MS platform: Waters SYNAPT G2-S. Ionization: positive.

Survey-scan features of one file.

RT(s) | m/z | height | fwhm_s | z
199 | 318.170 | 1.4e3 | 32 | -
199 | 465.136 | 1.1e3 | 41 | -
199 | 273.166 | 1.0e3 | 29 | -
199 | 320.150 | 1.0e3 | 41 | -
204 | 277.104 | 5.2e3 | 29 | -
204 | 291.120 | 5.2e3 | 15 | -
204 | 205.085 | 4.9e3 | 15 | -
204 | 232.098 | 4.0e3 | 20 | -
204 | 259.096 | 3.4e3 | 37 | -
204 | 409.184 | 2.8e3 | 34 | -
204 | 233.154 | 2.6e3 | 15 | -
204 | 293.172 | 1.7e3 | 29 | -
204 | 353.120 | 1.7e3 | 32 | -
204 | 279.158 | 1.5e3 | 110 | -
204 | 261.148 | 1.4e3 | 20 | -
204 | 331.172 | 1.1e3 | 37 | -
204 | 229.142 | 1.1e3 | 17 | -
204 | 310.166 | 1.0e3 | 25 | -
204 | 314.140 | 9.4e2 | 29 | -
207 | 407.094 | 4.7e3 | 25 | -
207 | 209.079 | 4.5e3 | 20 | -
207 | 243.061 | 4.5e3 | 24 | -
207 | 292.119 | 4.3e3 | 29 | -
207 | 288.125 | 3.6e3 | 17 | -
207 | 135.045 | 2.7e3 | 32 | -
207 | 234.111 | 2.5e3 | 20 | -
207 | 231.062 | 1.3e3 | 15 | -
207 | 294.140 | 1.3e3 | 25 | -
207 | 411.234 | 1.3e3 | 24 | -
207 | 288.160 | 1.1e3 | 25 | -
211 | 287.089 | 2.7e3 | 34 | -
211 | 427.227 | 2.4e3 | 20 | -
211 | 225.044 | 2.2e3 | 20 | -
211 | 294.134 | 1.9e3 | 24 | -
211 | 316.117 | 1.6e3 | 49 | -
211 | 433.112 | 1.5e3 | 41 | -
211 | 263.125 | 7.8e2 | 20 | -
216 | 305.186 | 4.4e3 | 32 | 1
216 | 365.120 | 3.3e3 | 25 | -
216 | 391.099 | 1.9e3 | 29 | -
